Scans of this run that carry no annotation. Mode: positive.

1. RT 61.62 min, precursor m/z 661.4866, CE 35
strong (>30%): 611.309 629.327 643.091
medium (5-30%): 317.055 322.252 356.939 394.428 409.318 462.120 466.458 497.097 499.281 530.716 597.607 615.306 647.070
weak (<5%): 644.332

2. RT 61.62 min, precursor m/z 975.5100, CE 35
strong (>30%): 403.405 586.143 615.342 727.735 799.019 800.298 882.525 910.518 939.557 952.236 957.523 960.966
medium (5-30%): 439.139 457.765 506.963 637.776 648.442

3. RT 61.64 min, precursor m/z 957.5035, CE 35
strong (>30%): 440.481 586.305 632.323 635.755 794.237 797.685 812.414 871.518 899.887
medium (5-30%): 594.327 940.806

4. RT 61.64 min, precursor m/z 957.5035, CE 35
strong (>30%): 409.419 422.793 474.570 651.085 796.784 798.423 809.466 873.612 899.526 923.441 950.470
medium (5-30%): 421.354 561.378 615.254 616.997 753.762 839.743 900.487 937.313

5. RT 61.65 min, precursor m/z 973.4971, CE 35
strong (>30%): 631.367 674.255 910.777 913.540
medium (5-30%): 552.447 599.627 613.014 785.042 826.903 829.744 869.573 895.221 914.146 955.334

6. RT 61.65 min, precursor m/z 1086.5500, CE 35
strong (>30%): 556.233 596.483 684.359 993.678 1043.930
medium (5-30%): 347.984 442.475 589.195 714.455 876.141

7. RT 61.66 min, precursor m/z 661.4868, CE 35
strong (>30%): 629.211 643.349
medium (5-30%): 231.082 244.803 261.051 287.822 291.918 322.215 325.004 371.434 376.461 391.458 449.296 482.474 491.087 493.016 508.299 542.939 573.412 601.367 625.142 626.130

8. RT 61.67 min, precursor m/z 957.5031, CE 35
strong (>30%): 439.160 603.017 613.739 614.371 628.361 796.341 829.415 869.812 899.857
medium (5-30%): 275.991 637.769

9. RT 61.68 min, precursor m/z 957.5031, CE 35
strong (>30%): 437.317 441.432 597.496 615.416 633.389 805.674 813.234 861.429 899.405 941.278
medium (5-30%): 429.919 468.140 599.432 798.558 839.675 900.131 900.966 914.581

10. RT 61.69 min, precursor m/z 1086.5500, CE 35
strong (>30%): 713.565 993.377

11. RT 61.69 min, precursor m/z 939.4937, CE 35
strong (>30%): 421.710 439.324 565.267 579.267 583.218 597.402 723.466 921.492
medium (5-30%): 345.295 365.287 421.098 564.121 601.297 615.391 705.322 741.174 759.059 765.329 777.460 832.385 834.867 903.760

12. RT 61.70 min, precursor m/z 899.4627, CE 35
strong (>30%): 487.660 888.704
medium (5-30%): 421.142 443.342 480.790 525.063 801.582 862.826

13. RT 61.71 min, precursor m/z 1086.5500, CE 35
strong (>30%): 338.166 1037.673 1042.890

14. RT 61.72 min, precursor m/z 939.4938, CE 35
strong (>30%): 439.368 565.448 597.292 723.359 741.142 759.108
medium (5-30%): 403.401 421.263 473.315 493.360 503.661 535.107 547.510 553.484 579.355 581.225 583.079 601.495 667.557 687.452 821.299 920.602

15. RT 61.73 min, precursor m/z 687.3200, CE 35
strong (>30%): 325.386 369.402 400.293 412.927 491.121 492.570 510.536 524.156 529.050 533.340 540.353 543.049 568.538 569.252 573.671 575.674 593.226 605.017 618.581 632.360 650.481 669.273

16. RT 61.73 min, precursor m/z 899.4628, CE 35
strong (>30%): 415.451 457.327 613.636 633.338 765.457 781.436 881.707
medium (5-30%): 395.108 508.911 792.997 856.450

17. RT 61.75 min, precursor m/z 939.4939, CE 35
strong (>30%): 421.406 439.384 583.088 597.452 615.698 758.445
medium (5-30%): 391.433 461.027 564.749 565.392 579.495 583.771 601.183 607.753 613.045 681.937 695.647 705.503 723.166 740.981 776.935 816.921

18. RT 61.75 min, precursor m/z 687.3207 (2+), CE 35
strong (>30%): 532.630 568.161 632.353 650.388 669.434
medium (5-30%): 309.370 338.373 492.448 527.090 528.722 533.293 540.444 549.342 569.186 584.210 620.425 625.325 627.528 635.781 643.569 668.286 867.261

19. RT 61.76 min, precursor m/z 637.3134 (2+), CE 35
strong (>30%): 475.241 922.994 965.282
medium (5-30%): 295.028 337.411 373.322 439.508 450.192 459.149 473.895 488.127 511.484 540.092 549.354 564.182 604.271 605.381 614.644 619.470 789.151 792.121 1069.102

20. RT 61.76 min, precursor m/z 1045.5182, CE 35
strong (>30%): 952.395 1025.440 1031.271
medium (5-30%): 462.510 635.658 728.972 836.619 883.461 987.563 995.544

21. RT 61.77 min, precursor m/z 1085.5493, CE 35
strong (>30%): 945.258 963.357 1030.769 1031.506
medium (5-30%): 684.765 781.471 1051.454

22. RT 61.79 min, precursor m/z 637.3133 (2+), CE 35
strong (>30%): 475.211 496.255 564.090 965.261
medium (5-30%): 322.936 394.775 461.862 467.561 474.151 479.894 482.901 519.415 521.445 549.438 559.175 604.457 605.455 725.031 789.267 798.028 923.744 1069.026

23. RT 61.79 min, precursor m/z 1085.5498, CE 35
strong (>30%): 713.321 1017.441
medium (5-30%): 795.802 895.510

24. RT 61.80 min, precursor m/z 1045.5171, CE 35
strong (>30%): 793.461 952.241 1030.309 1035.182
medium (5-30%): 861.380

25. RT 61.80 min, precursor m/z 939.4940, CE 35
strong (>30%): 438.428 565.497 592.321 598.254 760.192 850.217 922.034
medium (5-30%): 311.999 380.302 382.671 458.503 466.291 492.556 507.932 510.253 512.594 583.429 742.698 759.335 786.204 881.915 904.605

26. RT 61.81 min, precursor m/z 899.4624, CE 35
strong (>30%): 645.322 872.818 880.538
medium (5-30%): 574.075 597.220

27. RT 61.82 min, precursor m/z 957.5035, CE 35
strong (>30%): 431.138 660.883 811.217

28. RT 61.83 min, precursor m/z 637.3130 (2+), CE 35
strong (>30%): 372.116 475.399 482.924 555.760 564.014 605.458
medium (5-30%): 191.245 297.217 305.212 338.675 494.307 547.228 554.886 556.526 565.275 604.221 618.556 619.373 789.827 1069.277
weak (<5%): 179.869 357.276

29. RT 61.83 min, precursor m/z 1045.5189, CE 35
strong (>30%): 701.185 952.860
medium (5-30%): 332.663 809.974 903.031
weak (<5%): 729.330

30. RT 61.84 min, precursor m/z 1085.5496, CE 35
strong (>30%): 518.185 740.310 982.381

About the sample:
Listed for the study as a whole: food metagenome, blank sample
Instrument: LTQ-FT (Thermo Fisher Scientific)
Run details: food: Tofu; organism: food metagenome
Project: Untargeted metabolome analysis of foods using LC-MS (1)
